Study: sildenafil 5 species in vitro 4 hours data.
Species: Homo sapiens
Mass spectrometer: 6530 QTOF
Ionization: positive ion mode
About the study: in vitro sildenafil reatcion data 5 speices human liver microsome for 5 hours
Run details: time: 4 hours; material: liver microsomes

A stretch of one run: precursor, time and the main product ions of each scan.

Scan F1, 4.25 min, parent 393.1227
# m/z	intensité
119.052	8
130.068	14
136.052	100
137.052	20
162.063	15
164.078	21
194.048	13
195.083	12
239.090	11
253.102	20
254.118	8
270.100	8
272.060	18
281.104	9
282.121	10
297.092	13
300.066	14
301.048	23
302.042	9
310.141	8
311.066	13
329.072	14

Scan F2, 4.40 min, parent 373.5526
# m/z	intensité
108.046	31
109.045	6
119.032	7
121.041	3
123.057	3
123.082	2
125.063	3
130.062	4
136.061	100
137.060	12
148.057	4
148.914	3
150.055	3
158.054	6
160.072	2
162.048	2
176.069	2
202.904	2
204.057	5
240.081	4
267.052	2
287.845	2

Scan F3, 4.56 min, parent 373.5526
# m/z	intensité
107.038	2
108.044	47
119.036	10
125.071	3
130.061	6
132.057	2
136.062	100
137.060	14
148.962	2
150.051	3
160.077	2
171.071	3
176.992	4
186.071	5
192.060	2
202.919	2
204.065	4
258.856	4
262.869	2
270.808	4
280.876	2
321.051	2

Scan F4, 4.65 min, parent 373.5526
# m/z	intensité
106.031	3
108.045	34
109.047	7
119.034	17
124.073	3
125.067	5
130.063	4
136.062	100
137.066	6
138.069	3
148.038	3
150.047	4
176.087	3
178.073	4
193.046	2
204.067	3
222.067	3
257.985	2
285.038	3
302.049	6
320.056	6
350.893	2

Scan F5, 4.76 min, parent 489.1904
# m/z	intensité
110.068	40
136.056	100
137.065	14
150.052	28
158.798	9
182.966	8
198.940	8
199.068	17
208.175	8
270.809	12
278.875	19
289.878	12
294.813	13
300.799	55
302.037	33
343.753	8
354.802	11
400.818	9
414.755	36
418.791	30
423.116	54
423.168	29

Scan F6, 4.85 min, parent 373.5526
# m/z	intensité
103.048	5
107.034	5
108.044	45
109.052	8
118.066	4
119.036	11
122.063	3
123.052	3
125.064	5
130.061	4
136.061	100
137.061	9
160.070	2
176.997	7
204.061	7
206.071	2
214.074	3
228.864	3
240.101	3
280.889	2
302.034	4
312.048	4

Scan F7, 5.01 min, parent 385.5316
# m/z	intensité
116.915	6
118.920	7
131.037	6
136.060	100
140.067	24
148.032	7
150.082	14
150.110	9
151.058	17
158.056	14
184.905	14
187.235	6
214.076	39
222.915	13
249.865	9
260.901	10
262.866	16
276.297	6
284.878	15
298.925	16
324.835	17
342.862	9

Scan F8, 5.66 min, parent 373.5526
# m/z	intensité
108.044	35
115.034	3
119.037	3
123.062	3
124.106	3
130.059	2
132.063	2
133.056	3
136.060	100
137.065	11
146.086	3
167.084	2
198.898	2
206.872	3
216.894	2
222.085	2
240.087	4
244.094	3
280.886	7
285.042	2
291.824	2
302.027	3

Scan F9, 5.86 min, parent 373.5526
# m/z	intensité
106.024	4
107.091	4
108.044	52
113.017	5
119.034	9
123.052	8
124.066	10
136.061	100
136.930	6
137.062	23
148.040	4
160.069	5
171.007	9
176.994	8
204.055	14
205.070	4
214.863	4
240.029	4
249.953	5
256.804	5
272.844	3
302.036	6

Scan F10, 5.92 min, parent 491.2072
# m/z	intensité
100.099	100
120.075	15
127.040	32
139.065	13
167.067	12
212.081	12
237.103	14
238.095	17
254.104	22
266.088	21
269.099	17
281.101	47
282.105	23
283.121	31
292.119	15
297.105	31
309.129	58
311.145	13
323.151	18
337.151	15
350.090	28
473.191	69

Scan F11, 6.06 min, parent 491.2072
# m/z	intensité
100.098	100
132.066	5
149.068	14
253.115	7
262.091	6
265.109	8
265.876	5
280.095	11
281.102	51
282.109	12
283.112	14
284.120	8
292.082	5
294.099	7
297.131	4
309.136	26
310.140	25
311.142	8
331.100	5
338.833	10
389.121	6
473.173	12

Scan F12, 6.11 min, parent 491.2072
# m/z	intensité
100.099	100
101.104	17
163.059	5
198.074	8
210.097	6
223.096	5
238.115	6
256.093	8
267.115	6
275.083	4
281.106	45
282.106	20
284.835	5
297.096	18
309.128	7
310.136	7
311.138	8
380.186	5
418.122	5
431.198	4
473.207	6
474.180	8

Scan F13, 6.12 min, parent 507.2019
# m/z	intensité
136.064	49
137.058	33
215.046	20
232.899	16
283.105	32
283.807	30
297.134	32
310.147	97
310.776	17
311.133	16
312.051	33
315.075	19
327.142	87
328.151	100
329.075	59
342.152	16
389.913	19
404.791	22
420.134	33
490.179	17
490.818	18
507.199	18

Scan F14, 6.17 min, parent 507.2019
# m/z	intensité
100.096	21
136.061	49
236.086	22
253.098	30
282.102	28
283.122	17
299.126	19
310.143	56
311.139	33
327.145	43
328.149	100
329.070	43
329.155	44
354.822	23
375.097	26
391.114	28
402.120	47
403.110	29
420.126	61
422.084	32
429.135	18
460.161	21

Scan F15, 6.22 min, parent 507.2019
# m/z	intensité
116.091	47
136.090	50
196.843	44
201.121	44
255.720	30
278.931	49
282.103	30
283.118	100
298.960	38
300.881	54
301.791	26
310.144	47
311.142	70
313.919	22
319.221	27
327.146	62
328.052	23
329.155	28
335.114	22
358.114	26
402.126	29
420.133	23

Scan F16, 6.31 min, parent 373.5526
# m/z	intensité
106.060	4
108.044	47
109.048	4
117.061	3
119.029	9
120.042	3
120.075	3
122.060	5
123.055	5
132.080	3
136.060	100
136.163	3
137.061	11
137.976	5
146.059	3
160.059	10
166.053	7
204.064	7
262.875	3
280.879	3
286.771	4
302.036	5

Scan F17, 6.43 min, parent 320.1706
# m/z	intensité
102.950	19
110.073	33
120.955	100
140.955	11
152.906	16
159.897	15
176.046	20
176.096	12
181.030	27
184.898	56
186.918	15
198.926	6
200.100	19
200.132	6
202.911	76
202.973	8
204.111	9
212.857	19
214.877	15
220.925	31
235.229	9
245.889	35

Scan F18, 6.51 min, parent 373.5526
# m/z	intensité
107.049	4
108.043	52
119.033	8
121.055	7
122.059	4
123.064	4
125.066	7
130.061	3
134.052	4
136.062	100
137.057	6
148.078	8
164.868	6
204.062	5
204.984	5
222.078	4
228.876	5
231.023	3
240.083	10
264.896	3
312.159	3
320.036	4

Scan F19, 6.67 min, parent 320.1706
# m/z	intensité
125.057	30
131.896	17
143.903	11
148.046	5
148.842	15
159.904	19
164.829	12
171.071	35
184.895	47
184.929	16
197.853	40
200.053	16
202.903	99
202.973	7
203.022	5
203.184	6
215.896	11
220.883	100
221.057	10
238.275	5
242.994	6
288.060	5

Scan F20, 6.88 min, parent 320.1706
# m/z	intensité
100.079	39
100.129	10
120.946	44
136.070	27
152.899	25
184.901	68
187.062	35
188.906	11
197.859	38
197.982	25
198.924	6
198.975	18
200.881	33
200.934	34
202.910	100
203.087	6
214.863	79
215.862	6
220.916	9
232.862	26
244.892	15
289.159	6

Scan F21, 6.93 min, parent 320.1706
# m/z	intensité
108.053	5
117.068	19
118.087	11
120.953	8
125.055	6
126.876	20
134.890	11
146.077	19
148.025	3
152.904	7
156.888	16
156.931	3
168.076	4
184.901	6
186.912	30
194.856	8
197.857	6
202.909	100
212.902	6
220.921	27
231.876	3
270.804	3

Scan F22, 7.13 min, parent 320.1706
# m/z	intensité
100.047	7
100.081	2
101.040	2
110.066	25
116.919	5
122.952	7
123.063	9
123.094	4
125.057	13
136.931	6
136.989	2
162.967	3
178.950	4
184.892	37
202.905	100
202.970	5
204.168	3
220.147	2
224.881	10
227.116	8
249.729	2
282.867	5

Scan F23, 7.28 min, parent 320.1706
# m/z	intensité
109.063	13
119.045	17
120.953	4
122.996	5
140.957	8
182.909	11
184.889	9
188.936	4
196.871	10
197.854	6
197.949	3
198.830	11
201.923	3
202.004	4
202.907	100
202.982	5
203.071	5
214.861	16
220.909	9
224.867	22
254.830	3
262.755	4

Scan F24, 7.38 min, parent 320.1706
# m/z	intensité
100.044	6
112.108	12
114.980	11
120.955	9
120.973	7
125.059	16
148.069	21
157.084	15
158.914	4
160.961	10
172.914	10
184.899	14
198.936	6
201.111	12
202.908	100
213.840	14
215.859	9
216.852	10
220.914	19
220.996	7
258.868	9
262.129	7

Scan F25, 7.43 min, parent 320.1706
# m/z	intensité
100.036	4
102.943	19
118.914	37
147.902	21
148.962	28
149.906	6
156.889	10
156.945	5
184.911	4
187.052	4
199.982	29
200.047	4
200.911	6
200.956	5
202.909	100
220.915	38
257.293	4
262.879	9
279.995	4
303.962	5

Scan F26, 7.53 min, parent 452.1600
# m/z	intensité
122.915	19
137.057	27
153.105	19
216.960	15
225.048	100
229.874	14
234.994	18
236.831	23
239.064	38
253.069	36
265.105	30
266.117	57
267.808	23
280.099	17
281.097	53
282.118	23
299.105	53
300.884	52
312.059	22
327.141	20
363.105	17
434.146	13

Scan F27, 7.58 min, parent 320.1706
# m/z	intensité
100.047	27
136.066	25
140.919	13
140.939	7
152.897	25
154.066	55
160.910	13
161.891	10
177.070	9
186.908	35
187.045	9
187.076	4
202.904	100
218.934	18
219.019	5
220.929	20
221.091	4
246.868	12
288.138	4
299.759	4
312.918	6
317.884	4

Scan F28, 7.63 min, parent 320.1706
# m/z	intensité
100.039	30
106.033	11
113.866	18
114.972	57
120.914	27
140.960	26
141.952	17
160.076	14
166.836	35
175.896	65
184.908	56
200.934	34
202.909	100
212.866	16
214.856	11
215.880	21
221.170	9
222.229	11
231.990	66
245.888	11
260.019	8
282.866	17

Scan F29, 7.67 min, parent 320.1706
# m/z	intensité
100.053	11
116.995	23
117.016	7
118.918	27
125.060	48
130.051	63
138.969	51
140.912	19
145.026	10
160.958	5
178.967	97
179.136	6
182.921	10
184.895	100
184.959	10
185.786	14
198.884	15
198.923	41
202.908	74
222.863	11
256.827	37
276.920	14

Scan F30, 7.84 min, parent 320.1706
# m/z	intensité
118.078	24
119.089	58
125.061	11
138.177	17
142.878	8
150.830	18
182.918	12
182.954	7
190.829	4
191.858	5
198.949	8
202.909	100
204.128	9
204.927	4
213.034	55
213.110	6
214.854	5
256.824	44
284.727	5
289.724	4
290.783	12
296.075	6

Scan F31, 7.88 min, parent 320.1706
# m/z	intensité
100.051	52
102.967	10
118.940	6
123.090	4
125.059	23
130.909	4
142.949	7
144.919	11
153.051	11
155.115	6
156.879	8
158.903	4
180.919	4
180.982	18
184.083	10
184.890	4
202.904	100
216.865	8
226.918	11
244.882	6
257.037	4
262.876	30

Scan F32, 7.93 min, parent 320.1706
# m/z	intensité
100.049	49
102.940	11
130.892	7
136.919	11
138.991	6
139.083	12
143.009	6
152.901	16
152.950	32
165.112	6
175.094	15
182.939	10
184.779	7
184.892	11
184.920	18
198.941	8
200.918	13
202.909	100
212.884	11
220.919	26
262.882	16
276.816	6

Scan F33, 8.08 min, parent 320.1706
# m/z	intensité
100.053	30
100.929	43
100.962	13
109.065	21
110.977	36
118.914	40
125.059	100
138.962	20
140.954	15
145.081	65
152.900	31
152.961	26
160.884	46
161.903	30
165.217	13
168.975	38
184.887	29
197.857	11
198.880	39
198.973	24
199.024	9
202.904	68

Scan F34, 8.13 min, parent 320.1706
# m/z	intensité
100.043	34
109.063	35
109.137	6
116.995	7
118.012	15
118.932	8
131.001	8
139.004	19
145.039	17
148.075	19
152.905	48
153.047	8
171.049	38
171.092	7
182.902	9
183.904	41
202.907	57
203.226	8
220.919	14
259.076	100
259.264	10
313.743	6

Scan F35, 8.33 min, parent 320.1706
# m/z	intensité
100.045	100
112.112	12
116.920	4
136.930	19
137.094	11
144.102	4
149.025	23
151.944	16
152.895	31
152.997	3
153.813	6
172.859	10
173.177	9
174.949	4
184.893	31
185.098	23
202.915	64
202.982	7
204.888	8
214.858	14
220.922	46
279.102	4

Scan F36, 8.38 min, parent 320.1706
# m/z	intensité
100.043	5
111.006	2
122.942	32
123.044	13
131.091	8
136.931	3
141.069	14
143.037	14
144.916	2
152.909	11
176.965	3
178.078	20
178.154	4
180.974	5
199.114	4
202.061	3
202.909	100
202.979	4
204.166	3
220.928	6
222.846	13
232.859	25

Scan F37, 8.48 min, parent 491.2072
# m/z	intensité
100.100	100
137.104	42
155.032	12
167.066	12
225.743	12
227.052	38
235.127	14
254.094	37
281.097	27
283.107	26
309.124	35
310.139	44
312.164	16
313.158	12
331.078	17
341.105	19
352.815	19
373.820	11
374.156	9
377.124	11
380.115	18
474.825	23

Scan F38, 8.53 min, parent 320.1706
# m/z	intensité
110.974	10
112.108	25
123.082	9
125.059	13
142.948	21
145.061	32
152.906	7
152.950	23
166.964	19
182.915	14
184.896	30
202.909	100
202.984	3
204.854	17
214.888	26
214.971	4
215.081	3
220.916	20
222.809	8
232.862	5
244.869	9
244.909	6

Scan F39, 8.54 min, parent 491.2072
# m/z	intensité
100.094	87
253.103	6
254.069	48
256.099	27
266.083	36
280.101	16
281.105	100
283.144	20
287.682	6
292.251	9
294.087	17
302.809	26
323.060	11
327.170	7
347.065	17
361.096	15
375.101	7
378.838	25
398.826	37
443.437	11
473.221	6
475.158	8

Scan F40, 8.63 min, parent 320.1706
# m/z	intensité
100.047	35
103.954	43
125.050	21
128.942	20
140.959	24
141.127	5
144.997	6
145.911	13
161.898	40
170.142	4
172.038	6
178.085	9
182.900	13
186.124	21
196.767	12
200.927	26
202.906	100
220.116	11
220.918	21
262.888	24
290.874	4
300.275	7

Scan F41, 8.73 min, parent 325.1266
# m/z	intensité
135.125	48
140.905	9
140.951	34
160.955	17
164.040	46
164.867	42
164.899	13
166.022	5
176.883	34
184.892	14
184.923	7
188.930	13
192.876	24
200.021	45
200.956	5
201.893	8
202.909	56
213.079	10
220.924	100
221.104	6
263.171	22
323.069	5

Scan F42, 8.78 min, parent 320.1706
# m/z	intensité
100.047	32
100.128	2
110.063	9
111.066	18
120.085	3
125.058	19
125.145	3
142.954	4
152.879	5
162.126	6
180.958	4
184.893	10
202.907	100
202.982	2
206.082	4
221.168	2
234.026	2
252.823	2
264.832	2
270.263	2
280.886	2
285.296	2

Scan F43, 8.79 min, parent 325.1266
# m/z	intensité
100.081	6
145.040	8
160.878	2
179.043	14
184.896	3
187.878	11
191.055	4
192.077	12
192.200	5
202.906	100
203.089	17
203.251	4
210.875	14
212.872	3
220.910	19
223.036	2
223.813	3
227.857	4
239.141	3
264.881	11
264.941	3
267.035	2

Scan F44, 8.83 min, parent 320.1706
# m/z	intensité
100.003	18
100.047	55
103.953	27
105.068	20
113.032	58
127.988	19
134.892	28
144.070	74
144.920	54
144.977	8
156.882	36
159.102	27
181.940	9
184.895	18
184.982	6
202.909	100
202.967	8
222.097	34
228.886	19
262.878	11
269.820	7
283.309	7

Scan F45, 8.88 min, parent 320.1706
# m/z	intensité
100.051	16
101.095	19
103.958	19
108.041	32
109.971	6
119.083	87
123.093	31
125.056	62
125.099	18
126.062	15
144.922	12
151.895	14
171.061	9
182.909	38
183.003	7
184.907	33
202.903	100
204.132	9
206.831	15
220.921	34
295.079	6
302.121	7

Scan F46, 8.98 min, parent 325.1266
# m/z	intensité
116.056	9
120.887	24
126.998	13
134.049	46
141.067	30
145.107	42
147.039	8
162.052	100
162.115	9
171.959	11
174.872	8
184.897	16
198.900	9
200.928	14
202.908	54
208.940	8
220.913	12
223.006	29
230.871	14
244.892	9
246.802	41
264.870	16

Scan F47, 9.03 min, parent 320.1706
# m/z	intensité
100.002	7
110.975	11
125.055	8
128.948	9
136.069	43
140.951	28
143.863	15
145.010	29
156.884	22
162.914	22
162.956	5
166.134	6
167.029	30
172.062	39
184.895	60
186.925	7
194.996	5
202.922	100
203.161	6
262.884	9
288.002	5
289.344	7

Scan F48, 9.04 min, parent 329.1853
# m/z	intensité
106.066	24
116.045	81
118.065	20
123.079	20
130.871	61
134.057	100
135.045	14
142.962	24
147.074	42
148.915	19
151.988	20
152.070	28
158.869	50
162.051	21
200.877	36
204.903	36
214.127	15
214.858	81
216.861	21
242.857	26
266.873	34
284.911	12

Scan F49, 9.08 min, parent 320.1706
# m/z	intensité
100.054	20
101.951	37
105.127	3
112.965	10
113.948	23
118.920	15
182.025	7
182.862	20
183.904	7
183.951	4
184.894	51
185.061	6
202.905	100
203.014	6
216.157	16
219.928	23
220.918	26
228.264	4
241.733	4
270.887	7
308.059	4
313.999	4

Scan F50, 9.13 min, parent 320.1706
# m/z	intensité
100.048	86
100.940	15
123.009	7
136.074	22
142.954	32
158.885	25
158.967	29
180.062	20
184.897	41
197.855	10
198.940	9
202.901	24
213.052	6
220.914	100
228.933	15
232.906	7
235.034	8
260.888	63
260.986	10
278.856	8
299.063	14

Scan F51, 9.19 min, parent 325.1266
# m/z	intensité
103.034	10
112.053	9
153.896	40
154.911	29
162.052	89
162.108	15
172.864	13
172.930	6
176.913	9
178.951	45
182.903	20
186.130	13
194.882	6
202.906	100
204.813	8
204.917	31
212.876	10
213.831	5
219.021	31
220.917	5
287.817	5
314.858	5

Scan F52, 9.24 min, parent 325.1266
# m/z	intensité
129.056	4
131.008	22
135.081	5
135.943	5
144.915	6
144.941	5
152.911	15
158.067	7
162.057	11
162.123	7
184.897	30
202.904	100
214.861	13
220.149	32
220.917	40
221.006	5
229.012	8
231.855	6
244.787	5
259.079	38
259.191	5
262.887	7

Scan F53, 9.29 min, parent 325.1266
# m/z	intensité
119.040	25
123.848	6
124.957	59
125.092	15
137.921	12
145.010	29
145.046	6
152.900	11
178.950	12
186.906	27
194.879	50
195.089	18
202.905	100
206.893	25
218.071	13
222.910	31
223.001	8
228.884	18
241.076	28
247.977	10
253.125	6
310.164	5

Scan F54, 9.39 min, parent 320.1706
# m/z	intensité
100.043	78
101.076	4
112.015	4
113.987	3
118.836	3
121.106	7
125.022	10
133.094	18
150.907	18
169.907	9
176.912	15
182.903	12
184.924	19
185.094	3
192.929	3
202.907	100
203.079	11
224.922	3
229.048	16
230.171	4
232.859	22
253.889	4

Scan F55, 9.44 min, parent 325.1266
# m/z	intensité
107.079	7
119.088	16
120.957	8
128.868	22
128.910	9
133.045	18
158.009	6
158.106	11
162.928	40
168.894	25
182.918	7
184.891	28
202.909	100
204.906	52
214.856	9
220.915	12
221.040	6
221.074	7
230.777	8
232.863	44
308.061	9
317.905	7

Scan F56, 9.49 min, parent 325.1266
# m/z	intensité
105.035	14
111.894	6
145.037	7
157.096	12
165.022	5
177.955	15
178.057	4
178.890	15
184.938	11
200.923	11
202.905	100
203.073	4
204.926	31
205.017	4
215.872	13
220.913	45
220.975	5
221.083	5
228.870	5
232.861	11
234.890	6
311.385	4

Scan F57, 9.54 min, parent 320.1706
# m/z	intensité
100.046	49
100.927	3
113.960	7
120.962	54
128.924	5
138.970	32
140.949	4
148.904	11
156.875	8
156.949	13
166.216	3
172.888	5
180.971	26
184.902	19
201.191	4
202.911	100
220.923	7
227.865	27
240.822	4
244.879	6
263.274	4
309.076	4

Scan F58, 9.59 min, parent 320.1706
# m/z	intensité
100.049	23
112.112	14
136.058	61
136.118	7
140.958	36
141.817	8
148.025	6
153.903	17
153.951	7
160.912	33
179.041	52
182.910	47
184.895	27
184.979	7
188.036	7
202.903	100
223.053	6
233.102	27
256.285	9
260.848	7
303.226	9
304.067	8

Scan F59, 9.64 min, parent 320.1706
# m/z	intensité
100.044	100
101.053	8
124.951	6
125.058	27
136.996	23
140.956	38
143.027	9
152.900	15
161.064	22
170.882	15
171.055	25
171.114	7
182.921	17
184.894	19
186.910	14
202.909	48
215.978	4
220.907	21
246.053	4
276.824	10
283.816	18
291.187	5

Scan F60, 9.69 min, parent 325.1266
# m/z	intensité
112.094	4
112.944	4
140.943	9
164.863	26
184.925	4
184.976	3
188.865	4
198.910	17
200.186	8
202.908	100
202.990	5
204.907	18
206.900	23
209.099	13
209.851	12
220.934	18
225.978	3
235.132	19
310.890	3
320.092	3

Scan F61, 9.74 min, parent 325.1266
# m/z	intensité
110.061	15
110.999	4
122.144	4
136.008	15
142.986	3
145.046	15
145.074	10
154.972	10
159.126	4
160.907	15
160.930	12
168.907	32
179.012	4
184.902	4
187.865	18
194.869	7
198.868	22
202.908	100
203.822	4
204.907	20
208.972	5
220.874	20

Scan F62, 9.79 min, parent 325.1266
# m/z	intensité
109.924	8
119.091	8
132.901	14
134.828	8
135.079	76
157.103	11
158.879	41
173.029	72
173.851	11
179.037	14
184.894	100
187.883	11
202.906	13
243.774	11
254.834	60
256.732	10
261.026	8
268.799	40
289.052	16
302.173	8

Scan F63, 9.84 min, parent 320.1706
# m/z	intensité
100.048	68
105.068	6
120.954	6
125.063	16
153.118	6
159.904	17
168.082	27
170.853	6
178.853	4
180.910	9
182.932	6
198.916	18
199.002	4
199.927	8
202.904	100
218.240	4
220.915	11
244.869	13
244.905	8
251.796	6
260.892	32
318.096	4
